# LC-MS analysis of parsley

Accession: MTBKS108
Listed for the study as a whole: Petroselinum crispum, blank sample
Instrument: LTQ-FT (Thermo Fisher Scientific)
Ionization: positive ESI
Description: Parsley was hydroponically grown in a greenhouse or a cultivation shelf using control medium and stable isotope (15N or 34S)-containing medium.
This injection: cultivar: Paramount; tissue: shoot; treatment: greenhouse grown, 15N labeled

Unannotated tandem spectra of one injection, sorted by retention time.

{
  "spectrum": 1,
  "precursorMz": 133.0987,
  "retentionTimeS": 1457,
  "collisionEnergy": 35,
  "ms2": [[86.9625, 100]]
}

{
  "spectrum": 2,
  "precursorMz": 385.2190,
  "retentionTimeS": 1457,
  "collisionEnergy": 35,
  "ms2": [[132.9769, 100], [237.0135, 7], [283.2235, 6], [322.9565, 6], [367.1921, 14]]
}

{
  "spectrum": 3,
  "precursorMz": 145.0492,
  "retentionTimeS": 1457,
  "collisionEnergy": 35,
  "ms2": [[98.9539, 26], [126.8870, 100]]
}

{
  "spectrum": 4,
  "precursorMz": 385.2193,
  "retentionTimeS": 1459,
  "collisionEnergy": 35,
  "ms2": [[133.0068, 100]]
}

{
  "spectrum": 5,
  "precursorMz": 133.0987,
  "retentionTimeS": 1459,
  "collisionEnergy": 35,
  "ms2": [[86.9497, 100]]
}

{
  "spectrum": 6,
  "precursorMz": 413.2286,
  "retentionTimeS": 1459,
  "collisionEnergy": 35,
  "ms2": [[133.0109, 100], [233.0437, 8], [251.2454, 16], [255.1998, 5], [263.0670, 4], [264.7556, 7], [281.1271, 59], [282.9887, 39], [297.2031, 9], [301.1463, 4], [327.1584, 6], [368.4121, 5], [385.1169, 6], [395.1557, 86]]
}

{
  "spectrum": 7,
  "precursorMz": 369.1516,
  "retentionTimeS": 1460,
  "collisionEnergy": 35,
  "ms2": [[133.0652, 100], [171.1691, 9], [189.0709, 17], [237.1133, 5], [239.1510, 8], [293.1913, 6], [327.1702, 16], [351.0334, 27], [352.0255, 5]]
}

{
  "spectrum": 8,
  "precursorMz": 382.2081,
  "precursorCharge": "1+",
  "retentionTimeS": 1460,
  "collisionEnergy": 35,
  "ms2": [[131.9576, 16], [138.9740, 9], [156.0039, 9], [203.2561, 9], [217.2551, 8], [218.8770, 10], [219.8608, 34], [223.1507, 21], [233.0177, 18], [248.9541, 29], [249.9753, 56], [252.1213, 14], [253.2573, 12], [279.1312, 13], [287.9075, 14], [301.2195, 20], [310.2998, 11], [317.9369, 14], [334.8446, 13], [336.2338, 10], [337.2254, 38], [338.9676, 17], [346.1991, 13], [346.8184, 8], [354.7811, 26], [364.0834, 100], [365.1896, 43], [375.8877, 35]]
}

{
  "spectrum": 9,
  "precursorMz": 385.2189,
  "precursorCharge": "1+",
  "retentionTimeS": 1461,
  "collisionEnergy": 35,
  "ms2": [[132.9397, 100]]
}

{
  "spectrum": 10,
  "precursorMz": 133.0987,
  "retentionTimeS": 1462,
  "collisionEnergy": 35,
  "ms2": [[86.9572, 100]]
}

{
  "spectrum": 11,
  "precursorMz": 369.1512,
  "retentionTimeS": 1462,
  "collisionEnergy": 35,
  "ms2": [[133.0254, 100], [161.2025, 5], [170.9735, 12], [181.1303, 5], [189.1069, 13], [207.2124, 7], [221.0540, 7], [237.1901, 6], [247.0945, 5], [253.1027, 6], [277.0477, 4], [288.3326, 5], [291.1521, 4], [292.9826, 7], [307.2634, 8], [327.0912, 25], [351.0060, 10]]
}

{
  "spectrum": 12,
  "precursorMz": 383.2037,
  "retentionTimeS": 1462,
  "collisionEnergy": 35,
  "ms2": [[133.0113, 100], [253.1558, 14], [365.2326, 5]]
}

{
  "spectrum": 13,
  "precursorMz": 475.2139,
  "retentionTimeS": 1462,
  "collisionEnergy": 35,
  "ms2": [[133.0414, 12], [162.8784, 7], [180.9318, 18], [191.9875, 7], [215.0836, 5], [252.9938, 11], [261.1580, 11], [271.0997, 23], [289.2342, 25], [294.0945, 9], [295.1649, 54], [312.1366, 17], [312.9327, 100], [317.2256, 6], [324.3706, 8], [325.1046, 26], [331.2265, 9], [334.7877, 6], [341.0005, 18], [342.8906, 48], [366.9843, 9], [371.4158, 12], [383.3651, 6], [399.1595, 24], [413.0594, 6], [431.1859, 16], [457.2122, 62], [459.1220, 6]]
}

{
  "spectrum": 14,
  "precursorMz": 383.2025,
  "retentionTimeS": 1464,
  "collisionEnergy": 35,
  "ms2": [[133.0497, 100], [253.0864, 7]]
}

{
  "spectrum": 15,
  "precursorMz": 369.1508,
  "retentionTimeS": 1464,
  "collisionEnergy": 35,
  "ms2": [[132.9361, 100], [144.8671, 5], [163.0148, 8], [171.0031, 21], [180.9952, 9], [189.0332, 55], [207.0721, 19], [219.1115, 4], [221.0265, 8], [239.2633, 5], [246.9214, 7], [269.1201, 8], [279.0053, 5], [299.2849, 4], [305.0548, 5], [309.0716, 4], [323.2696, 8], [327.1319, 20], [331.6742, 8], [351.0693, 18], [351.8286, 5], [360.2934, 13]]
}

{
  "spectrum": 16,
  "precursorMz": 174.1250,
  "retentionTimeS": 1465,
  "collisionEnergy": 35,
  "ms2": [[59.9579, 27], [95.8859, 35], [96.9621, 36], [114.0107, 100], [114.9841, 19], [117.9385, 6], [126.0080, 6], [127.9968, 18], [129.9198, 6], [130.8769, 5], [132.0166, 36], [144.9287, 5], [146.0550, 20], [156.1436, 61]]
}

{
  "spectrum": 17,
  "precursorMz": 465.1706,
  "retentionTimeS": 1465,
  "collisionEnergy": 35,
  "ms2": [[171.0840, 6], [315.2285, 8], [333.0991, 100], [447.2847, 7]]
}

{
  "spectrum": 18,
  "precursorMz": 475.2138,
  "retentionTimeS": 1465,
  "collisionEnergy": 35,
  "ms2": [[133.0412, 7], [139.0195, 7], [163.0514, 11], [181.1741, 10], [224.8203, 8], [241.0321, 8], [261.2588, 13], [266.1857, 7], [271.0778, 24], [288.8781, 24], [294.7924, 61], [299.0879, 7], [312.8625, 100], [314.9348, 15], [324.2440, 27], [325.1344, 7], [326.8783, 16], [342.9044, 35], [354.8653, 6], [357.3113, 7], [369.3293, 9], [376.9133, 9], [385.4137, 15], [394.7034, 7], [439.0601, 9], [456.7263, 15], [457.3583, 48], [465.6848, 15]]
}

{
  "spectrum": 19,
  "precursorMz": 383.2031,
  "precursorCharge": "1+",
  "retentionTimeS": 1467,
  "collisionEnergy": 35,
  "ms2": [[132.9168, 100]]
}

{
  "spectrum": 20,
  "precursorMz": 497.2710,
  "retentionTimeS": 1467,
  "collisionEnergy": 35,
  "ms2": [[149.0600, 8], [162.8065, 8], [167.0489, 12], [218.8838, 4], [236.8198, 27], [272.8352, 7], [293.1376, 7], [294.9410, 4], [312.7929, 8], [321.1508, 21], [329.1602, 4], [335.1590, 5], [346.7374, 9], [365.2691, 5], [369.0514, 7], [399.1286, 4], [407.0144, 5], [478.3380, 18], [479.0459, 100]]
}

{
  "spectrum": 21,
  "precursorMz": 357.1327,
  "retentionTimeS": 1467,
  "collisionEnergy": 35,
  "ms2": [[177.0507, 32], [194.9730, 100], [224.9349, 10], [339.1921, 9]]
}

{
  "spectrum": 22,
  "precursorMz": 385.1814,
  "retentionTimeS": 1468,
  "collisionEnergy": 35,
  "ms2": [[132.9810, 100], [134.1515, 5]]
}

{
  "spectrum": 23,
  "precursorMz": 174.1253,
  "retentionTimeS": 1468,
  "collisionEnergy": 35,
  "ms2": [[59.9314, 25], [84.0805, 12], [84.9219, 6], [95.9571, 12], [96.9621, 23], [101.9610, 4], [113.9354, 100], [118.0479, 18], [127.9692, 12], [131.1526, 10], [132.0216, 44], [138.1013, 11], [146.1481, 10], [151.0310, 6], [153.0189, 43], [156.0499, 99], [159.0637, 5]]
}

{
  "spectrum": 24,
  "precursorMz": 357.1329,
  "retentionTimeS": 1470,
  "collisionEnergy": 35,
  "ms2": [[177.0281, 30], [195.0886, 100], [225.0880, 10], [339.3489, 7]]
}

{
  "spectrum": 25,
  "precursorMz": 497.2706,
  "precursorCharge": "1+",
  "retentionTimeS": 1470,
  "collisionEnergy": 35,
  "ms2": [[149.0536, 6], [166.8734, 8], [236.8430, 18], [293.2267, 5], [312.2993, 5], [316.9653, 5], [328.3362, 5], [334.8188, 7], [347.0441, 13], [364.9656, 7], [367.3077, 5], [368.9333, 6], [379.1341, 4], [478.3136, 15], [479.0117, 100]]
}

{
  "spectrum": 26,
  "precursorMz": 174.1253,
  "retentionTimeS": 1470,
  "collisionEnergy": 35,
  "ms2": [[59.9649, 22], [84.0151, 10], [85.9680, 5], [96.9139, 33], [112.0425, 6], [113.9692, 100], [114.9514, 8], [118.1183, 5], [126.0612, 8], [128.1468, 23], [131.9611, 46], [138.0287, 9], [144.8915, 15], [146.1322, 21], [153.0459, 40], [155.9434, 39], [159.1357, 11]]
}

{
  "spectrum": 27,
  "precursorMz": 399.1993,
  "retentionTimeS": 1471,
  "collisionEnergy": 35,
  "ms2": [[133.0174, 100], [237.0981, 4], [381.0957, 6]]
}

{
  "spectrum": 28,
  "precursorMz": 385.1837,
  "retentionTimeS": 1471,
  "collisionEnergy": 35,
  "ms2": [[132.9780, 100], [134.0752, 5], [367.0665, 7]]
}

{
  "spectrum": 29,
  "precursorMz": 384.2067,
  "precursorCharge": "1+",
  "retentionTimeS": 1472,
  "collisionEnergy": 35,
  "ms2": [[131.9923, 5], [133.0079, 100], [134.0620, 62], [366.1656, 5]]
}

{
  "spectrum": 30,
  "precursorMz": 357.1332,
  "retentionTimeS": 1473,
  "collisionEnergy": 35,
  "ms2": [[176.9827, 34], [195.0869, 100], [225.0780, 9], [338.3604, 8], [339.2866, 10]]
}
